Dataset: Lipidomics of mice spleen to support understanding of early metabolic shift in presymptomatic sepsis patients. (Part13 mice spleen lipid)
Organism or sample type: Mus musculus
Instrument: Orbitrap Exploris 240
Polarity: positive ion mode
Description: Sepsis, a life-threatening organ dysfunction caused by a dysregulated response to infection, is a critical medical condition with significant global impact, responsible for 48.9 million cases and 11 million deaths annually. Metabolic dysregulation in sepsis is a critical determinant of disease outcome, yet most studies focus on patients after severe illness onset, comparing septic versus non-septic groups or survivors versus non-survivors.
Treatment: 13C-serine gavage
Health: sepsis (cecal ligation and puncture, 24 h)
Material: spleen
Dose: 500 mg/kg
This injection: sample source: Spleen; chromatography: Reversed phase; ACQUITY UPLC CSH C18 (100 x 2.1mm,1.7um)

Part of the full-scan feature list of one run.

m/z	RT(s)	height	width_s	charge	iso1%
628.194	484	3.3e5	24	-	-
985.332	484	2.1e6	8	1	38
833.225	484	1.1e6	8	-	-
855.247	484	7.7e5	3	-	-
308.026	484	7.5e5	8	-	-
861.619	484	5.9e5	13	-	-
231.321	484	5.1e5	10	-	-
942.281	484	4.2e5	7	-	-
1026.344	484	4.0e5	7	-	-
297.082	484	4.0e5	12	-	-
231.314	484	3.7e5	5	-	-
341.018	484	3.4e5	10	-	-
432.280	484	3.2e5	10	-	-
299.062	485	2.0e6	9	1	25
836.224	485	7.0e5	3	-	-
766.492	485	4.2e5	5	-	-
932.213	485	4.0e5	8	-	-
227.451	485	3.8e5	9	-	-
468.389	485	3.6e5	13	-	-
283.175	485	2.5e5	59	-	-
965.297	486	1.8e6	11	-	-
878.283	486	1.7e6	5	1	67
225.043	486	1.0e6	7	-	-
654.125	486	7.3e5	8	-	-
655.122	486	6.3e5	9	-	-
906.314	486	6.0e5	7	1	81
959.296	486	5.8e5	9	-	-
892.294	486	3.9e5	10	-	-
222.113	486	3.1e5	45	-	-
554.176	486	3.7e5	5	-	-
463.130	486	2.7e5	11	-	-
1025.339	487	4.9e5	7	-	-
789.524	487	4.8e5	4	1	53
570.457	487	3.1e5	11	-	-
889.580	487	2.7e5	5	-	-
804.489	488	5.0e5	14	-	-
512.416	488	3.1e5	23	-	-
872.471	488	2.3e5	5	-	-
906.607	488	9.8e5	7	1	41
839.626	488	4.1e5	5	-	-
